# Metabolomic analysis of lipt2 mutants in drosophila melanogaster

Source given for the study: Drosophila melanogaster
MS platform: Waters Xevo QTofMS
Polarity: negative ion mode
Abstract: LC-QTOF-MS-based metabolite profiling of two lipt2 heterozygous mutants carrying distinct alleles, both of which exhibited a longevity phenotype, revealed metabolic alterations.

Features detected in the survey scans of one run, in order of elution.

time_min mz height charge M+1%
13.91 70.949 3.0e0 - -
13.91 61.986 3.0e0 - -
13.91 104.951 3.0e0 - -
13.93 128.961 1.1e1 - -
13.93 142.384 3.0e0 - -
13.94 676.604 9.1e0 - -
13.94 96.969 7.1e0 - -
13.94 184.001 5.2e0 - -
13.97 158.992 1.0e1 - -
13.97 349.197 5.1e0 - -
13.97 347.179 5.0e0 - -
13.97 267.164 4.1e0 - -
13.98 200.086 3.0e0 - -
14.00 91.004 1.1e1 - -
14.01 298.216 7.1e0 - -
14.01 129.094 6.1e0 - -
14.02 60.017 1.4e1 - -
14.02 128.006 1.2e1 - -
14.02 441.094 4.1e0 - -
14.03 155.072 9.2e0 - -
14.04 236.084 4.1e0 - -
14.07 317.188 7.5e0 - -
14.07 154.083 4.1e0 - -
14.08 223.019 1.2e1 - -
14.08 285.211 7.1e0 - -
14.08 257.174 7.1e0 - -
14.08 201.140 6.1e0 - -
14.08 460.198 5.1e0 - -
14.08 104.951 4.7e0 - -
14.08 61.993 2.0e0 - -
14.09 312.230 1.5e1 - -
14.09 244.151 8.3e0 - -
14.09 143.028 8.1e0 - -
14.09 143.110 8.1e0 - -
14.10 374.270 1.3e1 - -
14.11 105.018 8.7e0 - -
14.11 113.989 7.1e0 - -
14.14 484.293 1.6e1 - -
14.14 96.966 6.4e0 - -
14.14 228.158 6.1e0 - -
14.15 142.122 3.0e0 - -
14.16 248.972 1.2e1 - -
14.18 131.950 1.0e1 - -
14.18 102.957 9.2e0 - -
14.19 398.318 1.2e1 - -
14.19 395.250 1.0e1 - -
14.21 142.976 1.5e1 - -
14.21 73.031 7.1e0 - -
14.23 128.011 9.7e0 - -
14.28 212.983 5.1e0 - -
14.29 125.047 7.8e0 - -
14.29 424.154 7.5e0 - -
14.30 155.070 1.4e1 - -
14.30 384.308 9.8e0 - -
14.31 399.306 1.5e1 - -
14.32 143.111 6.8e0 - -
14.35 464.309 1.4e1 - -
14.35 293.216 1.1e1 - -
14.36 121.033 6.1e0 - -
14.40 87.046 5.5e0 - -
14.42 91.005 1.1e1 - -
14.43 156.102 1.1e1 - -
14.44 143.024 1.2e1 - -
14.44 60.018 1.0e1 - -
14.45 116.926 9.1e0 - -
14.46 115.922 5.1e0 - -
14.50 70.946 8.1e0 - -
14.50 105.016 7.7e0 - -
14.51 91.008 1.4e1 - -
14.52 401.152 1.1e1 - -
14.52 498.246 8.2e0 - -
14.52 72.944 8.1e0 - -
14.53 155.069 7.1e0 - -
14.53 61.018 3.0e0 - -
14.54 291.201 1.6e1 - -
14.56 70.949 6.1e0 - -
14.57 143.027 9.6e0 - -
14.58 653.307 1.4e1 - -
14.59 340.204 1.6e1 - -
14.64 328.220 1.3e1 - -
14.64 449.317 1.1e1 - -
14.68 597.427 7.1e0 - -
14.70 373.261 1.1e1 - -
14.70 356.249 1.1e1 - -
14.72 405.294 1.6e1 - -
14.72 60.019 9.1e0 - -
14.72 179.059 5.3e0 - -
14.74 61.992 5.1e0 - -
14.75 201.861 9.6e0 - -
14.75 115.076 5.7e0 - -
14.77 103.044 9.1e0 - -
14.77 198.866 8.0e0 - -
14.77 143.109 6.2e0 - -
14.78 284.731 1.4e1 - -
14.78 615.520 1.1e1 - -
14.78 116.927 1.0e1 - -
14.78 925.505 9.1e0 - -
14.79 241.225 8.9e0 - -
14.80 408.280 1.4e1 - -
14.80 212.980 8.1e0 - -
14.85 91.000 1.3e1 - -
14.86 607.275 1.1e1 - -
14.86 877.651 1.1e1 - -
14.86 299.254 9.8e0 - -
14.86 60.016 6.0e0 - -
14.87 61.988 1.3e1 - -
14.88 520.364 1.6e1 - -
14.89 128.004 1.0e1 - -
14.89 132.260 6.6e0 - -
14.94 307.226 9.1e0 - -
14.94 68.997 5.1e0 - -
14.95 345.285 1.1e1 - -
14.99 408.273 7.9e0 - -
15.00 115.919 1.0e1 - -
15.02 162.914 8.1e0 - -
15.06 116.929 8.1e0 - -
15.07 209.006 7.1e0 - -
15.08 233.877 5.1e0 - -
15.09 60.017 7.1e0 - -
15.10 262.899 1.0e1 - -
15.10 210.900 7.1e0 - -
15.10 125.037 7.0e0 - -
15.10 179.064 6.1e0 - -
15.14 182.990 1.2e1 - -
15.16 113.990 1.2e1 - -
15.16 356.247 1.2e1 - -
15.17 200.171 1.4e1 - -
15.17 387.116 1.3e1 - -
15.17 126.935 1.0e1 - -
15.17 128.038 7.7e0 - -
15.17 84.943 6.6e0 - -
15.17 84.993 4.1e0 - -
15.19 341.109 1.3e1 - -
15.19 437.334 9.1e0 - -
15.20 309.011 5.1e0 - -
15.21 180.978 1.0e1 - -
15.22 419.248 4.1e0 - -
15.23 212.973 6.2e0 - -
15.24 91.003 1.1e1 - -
15.26 115.924 7.1e0 - -
15.27 508.378 1.2e1 - -
15.27 82.950 3.0e0 - -
15.28 182.990 1.5e1 - -
15.28 60.020 5.1e0 - -
15.29 97.014 6.0e0 - -
15.29 143.067 5.4e0 - -
15.30 209.007 1.1e1 - -
15.30 126.938 1.0e1 - -
15.30 102.956 9.5e0 - -
15.30 253.216 6.1e0 - -
15.30 568.432 4.1e0 - -
15.31 180.972 1.4e1 - -
15.31 143.107 1.2e1 - -
15.31 87.006 4.1e0 - -
15.33 341.114 9.1e0 - -
15.33 68.993 5.1e0 - -
15.33 840.527 5.1e0 - -
15.33 643.398 2.0e0 - -
15.34 700.491 1.6e1 - -
15.34 125.047 1.2e1 - -
15.34 445.370 6.1e0 - -
15.34 116.002 3.0e0 - -
15.35 142.686 5.1e0 - -
15.35 323.223 5.1e0 - -
15.36 198.938 4.1e0 - -
15.36 114.988 4.1e0 - -
15.37 728.466 1.4e1 - -
15.38 125.043 9.1e0 - -
15.40 356.244 3.0e0 - -
15.43 844.534 8.1e0 - -
15.45 262.981 7.5e0 - -
15.45 157.120 5.1e0 - -
15.45 517.390 2.0e0 - -
15.48 128.004 1.6e1 - -
15.48 194.990 7.1e0 - -
15.48 365.275 2.0e0 - -
15.49 505.345 1.1e1 - -
15.49 111.025 5.9e0 - -
15.49 936.517 5.1e0 - -
15.50 82.951 5.1e0 - -
15.50 90.025 2.0e0 - -
15.51 479.352 8.1e0 - -
15.51 102.960 6.8e0 - -
15.51 515.389 4.1e0 - -
15.54 129.051 5.1e0 - -
15.54 212.987 4.5e0 - -
15.55 105.019 7.1e0 - -
15.55 291.006 5.8e0 - -
15.55 856.545 5.1e0 - -
15.56 134.046 4.1e0 - -
15.58 75.010 1.4e1 - -
15.58 460.343 1.4e1 - -
15.58 248.970 1.1e1 - -
15.58 774.545 6.1e0 - -
15.58 60.020 5.1e0 - -
15.58 494.352 2.0e0 - -
15.59 75.006 1.5e1 - -
15.59 339.242 1.0e1 - -
15.59 234.992 1.0e1 - -
15.59 351.250 8.1e0 - -
15.59 408.274 2.0e0 - -
15.61 98.939 1.2e1 - -
15.61 727.507 7.1e0 - -
15.61 126.935 5.7e0 - -
15.62 683.507 1.5e1 1 33
15.62 256.235 1.5e1 - -
15.62 227.204 6.1e0 - -
15.62 711.504 6.1e0 - -
15.62 109.040 3.0e0 - -
15.62 114.049 3.0e0 - -
15.63 395.386 7.1e0 - -
15.64 655.520 1.2e1 - -
15.64 102.960 8.5e0 - -
15.64 84.991 5.1e0 - -
15.65 113.983 1.1e1 - -
15.65 309.012 5.2e0 - -
15.65 87.046 5.1e0 - -
15.65 157.123 4.4e0 - -
15.65 106.032 3.0e0 - -
15.66 572.456 1.3e1 - -
15.66 98.033 2.0e0 - -
15.68 197.003 1.5e1 - -
15.69 871.547 1.2e1 - -
15.70 884.567 1.5e1 - -
15.70 898.581 1.0e1 - -
15.71 282.245 6.0e0 - -
15.72 142.831 3.0e0 - -
15.73 114.065 5.1e0 - -
15.75 276.993 5.7e0 - -
15.76 99.004 1.5e1 - -
15.76 876.492 7.5e0 - -
15.76 241.220 5.1e0 - -
15.78 460.337 1.6e1 - -
15.79 196.999 1.4e1 - -
15.80 351.252 7.1e0 - -
15.80 301.237 5.8e0 - -
15.82 280.239 1.3e1 - -
15.82 479.360 1.2e1 - -
15.82 507.354 9.1e0 - -
15.82 166.995 3.0e0 - -
15.82 115.076 3.0e0 - -
15.83 451.346 1.2e1 - -
15.83 227.205 1.2e1 - -
15.83 387.111 8.1e0 - -
15.83 111.029 8.1e0 - -
15.83 137.029 6.1e0 - -
15.83 104.949 4.1e0 - -
15.84 157.009 1.0e1 - -
15.84 117.057 3.0e0 - -
15.84 75.015 2.0e0 - -
15.85 126.939 7.1e0 - -
15.85 301.237 5.8e0 - -
15.85 727.540 5.1e0 - -
15.86 113.989 1.3e1 - -
15.86 262.973 1.0e1 - -
15.86 302.968 7.1e0 - -
15.86 437.349 5.1e0 - -
15.86 78.959 2.0e0 - -
15.87 341.110 1.1e1 - -
15.87 121.028 7.2e0 - -
15.87 82.950 6.1e0 - -
15.87 133.928 3.0e0 - -
15.89 102.958 1.6e1 - -
15.89 84.993 1.0e1 - -
15.89 157.013 9.3e0 - -
15.90 316.951 1.6e1 - -
15.90 60.015 9.1e0 - -
15.90 351.247 6.7e0 - -
15.91 98.940 1.0e1 - -
15.91 125.046 1.0e1 - -
15.91 802.571 7.6e0 - -
15.92 506.933 5.1e0 - -
15.92 115.039 5.1e0 - -
15.94 872.573 1.3e1 - -
15.94 852.524 9.1e0 - -
15.94 101.058 4.1e0 - -
15.94 342.228 3.0e0 - -
15.97 111.026 8.1e0 - -
15.98 91.006 1.3e1 - -
15.98 134.047 7.1e0 - -
15.98 384.958 5.9e0 - -
15.98 412.973 4.1e0 - -
15.99 344.981 4.7e0 - -
15.99 61.986 4.1e0 - -
15.99 101.019 4.1e0 - -
16.01 696.488 1.2e1 - -
16.02 845.609 1.5e1 - -
16.02 329.269 9.1e0 - -
16.02 168.991 7.9e0 - -
16.02 60.017 5.1e0 - -
16.02 480.960 4.1e0 - -
16.04 194.988 1.4e1 - -
16.04 684.538 9.1e0 - -
16.04 305.015 9.1e0 - -
16.04 68.997 6.1e0 - -
16.05 209.001 1.6e1 - -
16.05 831.603 1.1e1 - -
16.05 166.991 8.1e0 - -
16.05 739.560 6.1e0 - -
16.05 253.221 5.1e0 - -
16.06 505.333 1.3e1 - -
16.06 373.014 7.1e0 - -
16.06 84.991 6.1e0 - -
16.06 899.592 4.1e0 - -
16.06 966.605 2.0e0 - -
16.07 129.976 1.0e1 - -
16.07 588.891 3.0e0 - -
16.07 349.243 3.0e0 - -
16.08 365.275 8.1e0 - -
16.08 135.045 6.3e0 - -
16.08 370.969 6.1e0 - -
16.08 309.011 6.1e0 - -
16.08 109.041 4.1e0 - -
16.08 103.037 4.0e0 - -
16.10 227.201 1.3e1 - -
16.11 452.927 9.1e0 - -
16.11 157.122 8.1e0 - -
16.11 225.070 5.1e0 - -
16.11 802.587 3.0e0 - -
16.12 105.021 1.3e1 - -
16.12 101.060 8.1e0 - -
16.12 224.023 3.0e0 - -
16.12 746.522 3.0e0 - -
16.13 534.937 6.1e0 - -
16.13 114.992 5.3e0 - -
16.13 741.514 3.0e0 - -
16.14 316.957 1.3e1 - -
16.14 102.932 1.2e1 - -
16.14 197.006 1.2e1 - -
16.15 68.999 6.1e0 - -
16.15 162.985 5.5e0 - -
16.15 530.471 5.1e0 - -
16.15 492.949 4.1e0 - -
16.15 228.210 4.1e0 - -
16.15 232.984 3.0e0 - -
16.17 302.974 1.2e1 - -
16.17 125.041 7.8e0 - -
16.17 592.297 6.1e0 - -
16.17 104.956 6.1e0 - -
16.17 117.056 3.0e0 - -
16.18 200.858 1.2e1 - -
16.18 344.982 9.1e0 - -
16.18 260.981 5.1e0 - -
16.18 75.011 5.1e0 - -
16.19 194.989 1.3e1 - -
16.19 84.992 9.6e0 - -
16.20 115.920 7.1e0 - -
16.20 810.528 3.0e0 - -
16.21 61.989 6.1e0 - -
16.22 113.987 1.2e1 - -
16.22 696.517 9.1e0 - -
16.22 330.965 8.1e0 - -
16.22 403.271 7.1e0 - -
16.22 82.950 6.1e0 - -
16.24 726.544 1.3e1 - -
16.24 593.270 4.1e0 - -
16.25 132.948 1.4e1 - -
16.25 60.019 1.1e1 - -
16.25 465.351 8.1e0 - -
16.25 717.544 5.1e0 - -
16.27 113.990 1.5e1 - -
16.27 230.876 1.0e1 - -
16.27 333.941 2.0e0 - -
16.28 276.993 1.2e1 - -
16.28 114.059 4.1e0 - -
16.28 174.939 3.0e0 - -
16.29 102.960 1.6e1 - -
16.29 697.549 1.6e1 - -
16.29 480.935 3.0e0 - -
16.31 384.942 1.4e1 - -
16.31 102.933 1.4e1 - -
16.31 197.000 1.1e1 - -
16.31 295.242 2.0e0 - -
16.32 132.944 1.0e1 - -
16.33 588.916 6.1e0 - -
16.33 68.997 5.1e0 - -
16.33 716.565 3.8e0 - -
16.34 370.964 1.3e1 - -
16.34 351.253 1.3e1 - -
16.34 291.009 1.1e1 - -
16.34 125.046 7.1e0 - -
16.34 130.046 5.1e0 - -
16.35 179.053 5.3e0 - -
16.35 75.009 4.1e0 - -
16.35 274.989 4.1e0 - -
16.36 166.997 1.1e1 - -
16.36 249.957 4.1e0 - -
16.38 466.350 4.1e0 - -
16.39 282.261 8.1e0 - -
16.39 201.855 5.1e0 - -
16.40 82.947 5.1e0 - -
16.41 285.282 1.3e1 - -
16.41 277.213 6.1e0 - -
16.42 143.107 7.8e0 - -
16.43 125.038 7.1e0 - -
16.46 132.938 1.0e1 - -
16.46 365.278 9.1e0 - -
16.46 101.058 4.1e0 - -
16.47 329.274 1.2e1 - -
16.47 123.013 5.1e0 - -
